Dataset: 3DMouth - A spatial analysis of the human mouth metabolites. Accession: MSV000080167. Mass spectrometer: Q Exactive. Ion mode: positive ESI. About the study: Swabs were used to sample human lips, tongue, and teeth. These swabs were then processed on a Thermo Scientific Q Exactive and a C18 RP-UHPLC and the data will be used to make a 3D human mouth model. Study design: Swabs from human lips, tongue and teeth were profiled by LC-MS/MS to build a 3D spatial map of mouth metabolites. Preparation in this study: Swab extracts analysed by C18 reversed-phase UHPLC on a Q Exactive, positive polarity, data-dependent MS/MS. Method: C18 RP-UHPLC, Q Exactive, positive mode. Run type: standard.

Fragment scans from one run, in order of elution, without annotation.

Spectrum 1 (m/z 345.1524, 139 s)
# Product m/z	Rel. Int.
123.0931	18
155.0721	18
173.0826	8
217.1093	4
345.1524	100

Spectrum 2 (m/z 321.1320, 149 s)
# Product m/z	Rel. Int.
89.0605	1
107.1347	1
111.0455	5
129.0559	1
145.0753	1
146.0597	1
155.0722	8
173.0807	13
199.0477	7
199.0990	1
217.1068	18
261.1369	1
269.7959	1
321.1317	100

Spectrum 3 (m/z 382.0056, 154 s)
# Product m/z	Rel. Int.
77.0690	5
92.1112	4
106.0539	21
108.0455	5
299.8245	6
358.9887	100
359.9974	22
360.9939	33
376.9620	7
377.0072	28
379.0017	9

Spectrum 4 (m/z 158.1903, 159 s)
# Product m/z	Rel. Int.
78.9975	4
88.9689	10
90.9481	14
97.0079	23
105.9349	3
106.9922	25
107.9507	9
108.9584	4
113.9639	12
114.9717	5
125.0025	60
125.9610	14
128.9507	54
131.9742	7
135.9453	27
146.9611	40
153.9557	23
158.1902	100

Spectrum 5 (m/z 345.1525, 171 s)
# Product m/z	Rel. Int.
123.0935	4
131.0216	4
151.0880	5
155.0702	23
173.0824	13
232.9305	5
269.2115	4
345.1511	100

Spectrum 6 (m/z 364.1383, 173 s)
# Product m/z	Rel. Int.
149.0242	4
155.0715	5
188.0816	11
347.1173	17
364.1376	100

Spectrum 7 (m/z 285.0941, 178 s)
# Product m/z	Rel. Int.
89.0610	4
92.0510	17
108.0447	37
110.0614	5
138.0566	17
156.0134	100
157.0161	4
239.0912	7
245.0728	13
261.0445	7
262.0463	5
263.0812	5
263.9080	10

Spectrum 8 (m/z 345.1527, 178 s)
# Product m/z	Rel. Int.
111.0454	4
123.0925	6
155.0722	16
173.0826	16
191.0574	4
232.9301	4
234.1350	4
250.9413	3
345.1514	100

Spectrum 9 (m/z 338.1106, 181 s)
# Product m/z	Rel. Int.
145.8453	3
199.0507	22
315.8904	4
338.1104	100

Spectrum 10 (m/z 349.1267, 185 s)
# Product m/z	Rel. Int.
140.9261	2
155.0715	6
173.0704	11
173.0836	3
199.0507	3
210.9368	2
237.2177	2
349.1266	100

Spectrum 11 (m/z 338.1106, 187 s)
# Product m/z	Rel. Int.
87.0451	5
199.0506	20
338.1103	100

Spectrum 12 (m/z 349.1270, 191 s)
# Product m/z	Rel. Int.
173.0683	15
174.0743	2
199.0503	1
349.1266	100

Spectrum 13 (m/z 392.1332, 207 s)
# Product m/z	Rel. Int.
149.0232	100
150.0267	15
167.0338	9
347.1110	24
348.1208	5

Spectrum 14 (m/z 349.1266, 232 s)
# Product m/z	Rel. Int.
90.9779	8
101.0607	5
155.0714	7
173.0703	17
173.0828	5
194.1121	3
214.9549	6
217.1093	5
277.9660	3
293.2979	4
349.1265	100

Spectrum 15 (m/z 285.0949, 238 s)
# Product m/z	Rel. Int.
78.9207	3
84.9614	4
86.8885	4
89.0610	5
133.0872	5
239.0921	4
240.9120	6
285.0990	100

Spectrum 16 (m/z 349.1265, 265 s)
# Product m/z	Rel. Int.
90.9780	21
106.1426	4
155.0714	5
173.0703	8
199.0480	4
300.9219	4
312.0567	4
349.1270	100

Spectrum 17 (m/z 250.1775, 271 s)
# Product m/z	Rel. Int.
81.0710	3
84.9609	2
87.0450	4
173.0823	3
175.0516	3
193.0630	3
203.9407	2
217.1089	3
226.9571	2
250.1774	100

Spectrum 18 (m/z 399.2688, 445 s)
# Product m/z	Rel. Int.
76.9212	26
81.0708	41
85.1021	100
101.0609	48
109.1022	36
111.0448	47
128.9545	33
129.0558	96
147.0662	100
296.2994	30
311.2978	47

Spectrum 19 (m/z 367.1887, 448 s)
# Product m/z	Rel. Int.
116.9721	52
116.9860	34
131.0019	23
145.0178	27
158.9970	35
173.0109	57
174.9903	85
176.9860	26
177.0081	43
187.0288	25
189.0057	74
191.0037	30
303.1514	98
305.1412	33
321.1567	100
323.1529	31
327.2289	57
339.1739	39

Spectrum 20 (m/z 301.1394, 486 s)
# Product m/z	Rel. Int.
81.0711	94
83.0866	72
88.0770	51
89.0610	52
95.0863	70
107.0864	66
109.1021	100
119.0869	54
162.9079	70
173.1341	77
192.9357	60
285.2228	79

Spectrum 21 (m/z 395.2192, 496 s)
# Product m/z	Rel. Int.
116.9721	30
116.9846	21
131.0001	21
158.9949	27
173.0106	52
174.9923	69
177.0080	39
187.0290	21
189.0055	83
191.0038	24
203.0242	24
313.1672	29
331.1772	100
332.1800	21
333.1795	35
349.1880	81
351.1838	28
367.1997	26

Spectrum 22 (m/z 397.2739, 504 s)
# Product m/z	Rel. Int.
111.0807	100
112.0839	8
125.0961	14
133.0649	4
153.0907	10
257.1894	8
313.2153	4
333.1721	5

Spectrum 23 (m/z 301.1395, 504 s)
# Product m/z	Rel. Int.
81.0709	55
83.0868	47
95.0867	100
99.0813	33
109.1018	71
123.1174	31
133.1022	38
135.1185	29
155.0715	30
157.1806	29
162.9081	52
173.1344	38
210.2251	40
243.1344	29
252.8568	30
256.2321	32
283.2106	65
285.2247	48

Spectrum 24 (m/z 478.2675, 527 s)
# Product m/z	Rel. Int.
89.0610	5
98.9845	100
111.0454	4
155.0722	34
156.0742	5
173.0829	7
200.2393	8
217.1096	7
242.2857	6
343.2262	5
396.8310	5
433.2152	30

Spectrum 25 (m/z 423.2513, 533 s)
# Product m/z	Rel. Int.
89.0601	30
116.9721	32
158.9949	36
173.0105	41
174.9923	68
177.0053	45
181.0518	22
187.0287	25
189.0056	87
191.0018	22
199.0262	23
203.0239	27
341.1993	26
359.2082	100
360.2125	26
361.2040	41
377.2195	73
379.2143	21

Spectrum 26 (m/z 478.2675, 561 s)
# Product m/z	Rel. Int.
98.9846	100
116.9964	5
155.0721	16
200.2397	6
433.2127	5

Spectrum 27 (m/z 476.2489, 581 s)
# Product m/z	Rel. Int.
98.9846	100
155.0703	24
173.0826	6
200.2378	15
433.2082	17
434.2155	5

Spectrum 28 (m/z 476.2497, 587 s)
# Product m/z	Rel. Int.
87.0926	6
90.9774	6
98.9845	100
99.0930	5
103.0451	5
110.9853	5
111.0451	8
137.1130	5
155.0700	81
173.0829	20
175.1971	5
200.2368	46
201.0279	4
201.2438	5
217.1081	15
389.1844	6
433.2061	37
434.2147	9

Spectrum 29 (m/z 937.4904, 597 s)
# Product m/z	Rel. Int.
89.0611	13
95.0174	9
103.0757	100
104.0803	8
133.0877	6
147.0491	7
147.1016	23
225.0457	6

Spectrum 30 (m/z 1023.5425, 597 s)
# Product m/z	Rel. Int.
87.0455	5
89.0602	11
95.0173	8
103.0757	100
104.0800	6
133.0875	6
147.0490	6
147.1014	16
225.0460	6

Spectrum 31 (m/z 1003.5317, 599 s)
# Product m/z	Rel. Int.
89.0602	12
91.0588	5
95.0173	7
103.0757	100
133.0874	6
147.0474	8
147.1017	19
225.0464	6

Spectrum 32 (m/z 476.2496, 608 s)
# Product m/z	Rel. Int.
87.0929	4
155.0722	45
173.0825	6
200.2403	100
201.2443	16
217.1083	9
433.2078	30

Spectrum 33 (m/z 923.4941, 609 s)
# Product m/z	Rel. Int.
87.0453	5
89.0602	11
95.0162	9
103.0756	100
104.0799	5
147.0488	6
147.1034	18
225.0452	7
299.0658	5

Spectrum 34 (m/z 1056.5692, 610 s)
# Product m/z	Rel. Int.
89.0611	11
91.0588	5
95.0174	7
103.0757	100
104.0802	6
133.0874	7
147.0488	6
147.1036	18
225.0453	4
299.0669	6

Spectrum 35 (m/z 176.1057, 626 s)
# Product m/z	Rel. Int.
82.0530	30
93.0451	7
94.0530	14
95.0608	21
108.0684	9
110.0715	5
120.0557	6
122.0713	4
134.0712	51
135.0790	100
136.0741	5
136.0858	13
137.0820	5
153.0894	7
161.0818	8
176.1056	65

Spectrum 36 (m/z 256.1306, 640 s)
# Product m/z	Rel. Int.
144.1746	100
145.1783	11
186.2215	6
256.1321	4

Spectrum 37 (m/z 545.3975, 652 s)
# Product m/z	Rel. Int.
90.9770	7
200.2370	100
201.2437	15
270.3149	28
271.3185	7

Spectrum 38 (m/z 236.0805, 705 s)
# Product m/z	Rel. Int.
84.9610	4
155.0701	21
163.0276	8
169.9351	14
173.0832	5
183.9121	21
185.9301	6
201.9226	28
203.9383	18
213.9224	100
214.0889	6
214.9263	8
219.9330	12
231.9330	15
236.0804	25

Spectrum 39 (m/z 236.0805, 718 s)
# Product m/z	Rel. Int.
84.9608	4
111.0454	5
155.0701	25
163.0273	10
169.9351	18
173.0833	6
177.0569	5
183.9120	26
185.9305	9
201.9227	23
203.9388	21
213.9225	100
214.0885	5
214.9232	10
219.9366	10
231.9328	17
236.0803	29

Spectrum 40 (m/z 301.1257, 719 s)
# Product m/z	Rel. Int.
84.9609	3
251.8874	2
256.8872	3
301.1255	100
